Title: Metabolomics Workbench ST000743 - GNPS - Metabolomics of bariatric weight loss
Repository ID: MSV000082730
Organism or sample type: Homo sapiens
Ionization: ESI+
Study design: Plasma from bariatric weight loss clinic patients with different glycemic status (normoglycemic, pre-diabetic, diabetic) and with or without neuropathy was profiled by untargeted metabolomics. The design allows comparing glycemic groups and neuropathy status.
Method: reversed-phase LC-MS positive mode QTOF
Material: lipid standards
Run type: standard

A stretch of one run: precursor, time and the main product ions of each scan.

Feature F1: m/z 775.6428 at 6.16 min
m=717.5881 h=1.000
m=184.0726 h=0.206
m=775.6413 h=0.166

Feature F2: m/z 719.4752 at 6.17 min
m=184.0728 h=1.000
m=185.0760 h=0.417
m=186.0772 h=0.179
m=701.5836 h=0.080
m=717.2998 h=0.035
m=124.9999 h=0.026

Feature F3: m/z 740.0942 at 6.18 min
m=680.4960 h=1.000
m=556.5057 h=0.659
m=681.5016 h=0.598
m=557.5062 h=0.312
m=146.9819 h=0.024

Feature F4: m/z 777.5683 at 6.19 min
m=719.5963 h=1.000
m=718.5981 h=0.134
m=184.0727 h=0.133
m=777.5665 h=0.109
m=739.5673 h=0.067
m=747.5543 h=0.039
m=185.0754 h=0.038
m=680.5021 h=0.026

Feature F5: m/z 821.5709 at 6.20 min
m=739.5701 h=1.000
m=821.5756 h=0.817
m=680.4984 h=0.206
m=556.5079 h=0.086

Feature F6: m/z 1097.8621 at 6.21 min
m=739.5709 h=1.000
m=1097.8607 h=0.746
m=680.4953 h=0.158
m=740.5717 h=0.054
m=556.5026 h=0.034

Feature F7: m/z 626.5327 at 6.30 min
m=609.5135 h=1.000
m=626.5340 h=0.608
m=327.2523 h=0.459
m=309.2429 h=0.404
m=295.2252 h=0.362
m=277.2174 h=0.240
m=591.5030 h=0.089
m=185.1160 h=0.034
m=591.4819 h=0.033
m=217.1393 h=0.028
m=291.2283 h=0.028
m=225.1506 h=0.027
m=348.3288 h=0.024
m=183.1427 h=0.022

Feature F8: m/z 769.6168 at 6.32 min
m=580.5370 h=1.000
m=579.5342 h=0.211
m=752.5516 h=0.122

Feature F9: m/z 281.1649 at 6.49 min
m=151.0271 h=1.000
m=150.0259 h=0.893
m=149.0222 h=0.535
m=281.1628 h=0.320
m=207.0903 h=0.203
m=206.0892 h=0.111
m=205.0816 h=0.044
m=121.0265 h=0.036
m=123.0347 h=0.030
m=122.0310 h=0.025

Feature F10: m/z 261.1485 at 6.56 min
m=98.9762 h=1.000
m=160.0343 h=0.518
m=141.0057 h=0.425
m=99.9813 h=0.384
m=158.9960 h=0.355
m=226.1692 h=0.308
m=220.0493 h=0.304
m=99.0464 h=0.204
m=159.0298 h=0.194
m=139.9969 h=0.182
m=201.0647 h=0.145
m=159.0373 h=0.065

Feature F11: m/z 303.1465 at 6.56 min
m=303.1469 h=1.000
m=138.9617 h=0.026
m=285.1620 h=0.025
m=268.2319 h=0.024
m=59.0623 h=0.022
m=155.0292 h=0.009

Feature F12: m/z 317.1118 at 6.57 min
m=256.9615 h=1.000
m=214.9496 h=0.219
m=98.9761 h=0.184
m=59.0660 h=0.161
m=300.2577 h=0.124
m=299.1753 h=0.124
m=128.9538 h=0.122
m=276.1277 h=0.119
m=259.1243 h=0.115
m=88.1164 h=0.106
m=196.9770 h=0.101
m=197.0195 h=0.075
m=96.0937 h=0.070
m=258.2526 h=0.058
